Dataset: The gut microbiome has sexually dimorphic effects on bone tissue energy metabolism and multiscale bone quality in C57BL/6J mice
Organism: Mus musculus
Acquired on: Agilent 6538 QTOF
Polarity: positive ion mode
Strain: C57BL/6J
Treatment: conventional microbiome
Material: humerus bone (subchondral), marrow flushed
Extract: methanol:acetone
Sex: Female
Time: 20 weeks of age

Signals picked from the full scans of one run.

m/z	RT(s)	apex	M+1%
285.271	895	2.0e3	-
113.935	895	1.6e3	-
297.164	895	1.5e3	-
174.874	895	1.1e3	-
111.943	896	2.0e3	-
193.991	896	1.2e3	-
1559.911	898	1.4e3	-
146.077	898	1.1e3	-
133.924	899	1.6e3	-
161.977	899	1.5e3	-
267.266	900	1.1e3	-
102.940	902	1.3e3	-
108.961	903	2.2e3	-
114.088	905	1.3e3	-
126.062	905	8.0e2	-
220.932	906	2.0e3	-
198.909	907	1.6e3	-
300.910	907	1.1e3	-
231.905	910	1.6e3	-
305.148	910	1.4e3	-
126.965	910	1.4e3	-
295.188	910	1.3e3	-
289.119	910	1.2e3	-
110.941	911	2.0e3	-
100.074	911	1.8e3	-
301.134	911	1.7e3	-
108.077	911	1.7e3	-
218.915	913	1.5e3	-
148.110	913	1.5e3	-
425.210	913	1.2e3	-
276.886	913	9.4e2	-
162.123	913	8.6e2	-
166.128	915	1.8e3	-
102.127	915	1.5e3	-
158.959	915	1.3e3	-
121.086	915	1.2e3	-
256.902	917	1.4e3	-
175.915	917	1.2e3	-
258.247	917	1.2e3	-
128.948	917	1.1e3	-
126.997	918	1.2e3	-
243.936	918	1.0e3	-
220.880	921	1.5e3	-
270.912	921	1.2e3	-
148.105	922	9.8e2	-
114.955	925	2.1e3	-
114.914	925	1.6e3	-
285.276	926	2.1e3	-
231.900	926	1.6e3	-
148.906	926	1.6e3	-
100.939	928	1.3e3	-
134.891	929	1.3e3	-
267.113	929	1.2e3	-
152.901	930	1.1e3	-
226.901	932	1.7e3	-
106.062	932	1.4e3	-
262.918	932	1.3e3	-
132.099	932	1.2e3	-
139.104	932	1.1e3	-
141.953	935	2.5e3	-
126.997	935	1.6e3	-
148.110	935	1.5e3	-
256.902	935	1.1e3	-
215.124	936	1.7e3	-
215.083	937	1.4e3	-
158.959	937	1.3e3	-
270.912	937	1.1e3	-
291.187	937	1.0e3	-
305.148	939	1.5e3	-
120.949	939	1.5e3	-
1521.952	939	1.2e3	-
148.906	940	1.4e3	-
174.874	940	1.2e3	-
102.123	940	1.1e3	-
300.910	940	1.0e3	-
161.977	941	1.8e3	-
168.951	943	1.5e3	-
262.918	944	1.1e3	-
138.101	945	6.3e3	-
120.968	948	3.1e3	-
148.110	948	1.1e3	-
240.953	950	1.1e3	-
123.007	950	9.9e2	-
104.104	951	1.9e3	-
102.940	951	1.3e3	-
142.945	952	2.3e3	-
141.957	952	2.2e3	-
220.932	952	2.1e3	-
102.951	952	1.3e3	-
319.219	952	1.1e3	-
256.261	952	9.7e2	-
130.982	954	1.5e3	-
193.972	954	1.1e3	-
152.901	954	8.5e2	-
126.124	955	2.3e3	-
132.099	955	1.7e3	-
289.119	955	9.7e2	-
124.036	956	1.0e3	-
162.123	958	1.3e3	-
178.024	958	1.1e3	-
120.952	958	1.1e3	-
108.957	959	3.0e3	-
149.021	959	1.2e3	-
212.140	959	1.1e3	-
111.943	960	1.5e3	-
123.135	960	1.2e3	-
120.968	962	2.5e3	-
114.955	962	1.8e3	-
105.068	962	1.2e3	-
193.923	962	9.8e2	-
141.953	963	2.2e3	-
114.951	963	1.8e3	-
204.884	963	9.6e2	-
130.155	964	1.7e3	-
160.176	964	1.2e3	-
127.020	964	1.1e3	-
240.953	966	1.5e3	-
109.987	966	1.1e3	-
158.976	967	1.4e3	-
105.940	969	2.1e3	-
245.095	969	1.8e3	-
1521.956	969	1.2e3	-
161.977	970	1.6e3	-
176.926	971	1.2e3	-
124.152	971	1.1e3	-
158.963	973	1.2e3	-
276.886	973	9.6e2	-
111.940	973	9.0e2	-
141.957	974	2.5e3	-
212.140	974	1.2e3	-
138.097	975	5.3e3	-
285.276	975	2.7e3	-
160.176	975	1.6e3	-
193.991	975	1.6e3	-
174.148	978	2.0e3	-
164.925	978	1.9e3	-
148.906	978	1.2e3	-
120.968	979	1.9e3	-
158.959	981	1.6e3	-
108.077	982	2.1e3	-
193.928	982	1.4e3	-
218.915	982	1.4e3	-
172.089	982	1.1e3	-
200.901	982	7.9e2	-
102.127	984	1.6e3	-
110.974	985	1.1e3	-
158.972	986	2.2e3	-
226.906	986	1.3e3	-
267.113	986	1.2e3	-
220.927	988	1.9e3	-
297.164	988	1.7e3	-
130.982	988	1.6e3	-
113.939	988	1.2e3	-
152.115	988	1.2e3	-
120.964	990	3.4e3	-
100.928	990	2.2e3	-
215.119	990	1.6e3	-
301.140	990	1.5e3	-
134.093	990	1.2e3	-
104.104	993	1.1e3	-
288.918	994	9.3e2	-
161.977	996	1.7e3	-
102.123	996	1.4e3	-
110.956	996	9.7e2	-
217.103	997	3.7e3	-
124.036	997	9.8e2	-
138.101	999	5.3e3	-
176.926	999	1.5e3	-
214.136	999	1.5e3	-
120.949	999	1.3e3	-
124.152	999	9.2e2	-
305.148	1000	1.4e3	-
158.976	1001	1.8e3	-
248.893	1001	1.3e3	-
140.915	1001	1.2e3	-
152.115	1001	1.1e3	-
133.004	1001	1.1e3	-
276.886	1001	1.1e3	-
204.884	1001	1.0e3	-
138.961	1001	1.0e3	-
267.261	1001	8.5e2	-
198.909	1003	2.1e3	-
102.937	1003	1.5e3	-
160.176	1004	1.4e3	-
111.940	1004	1.3e3	-
148.110	1004	1.3e3	-
256.902	1007	1.2e3	-
126.062	1008	1.6e3	-
105.008	1008	1.1e3	-
120.964	1009	2.3e3	-
193.972	1009	1.3e3	-
143.995	1011	2.0e3	-
150.123	1011	1.7e3	-
148.906	1011	1.4e3	-
184.883	1011	1.3e3	-
285.271	1012	2.5e3	-
294.896	1012	2.1e3	-
134.940	1012	1.8e3	-
137.102	1012	1.4e3	-
146.077	1012	1.2e3	-
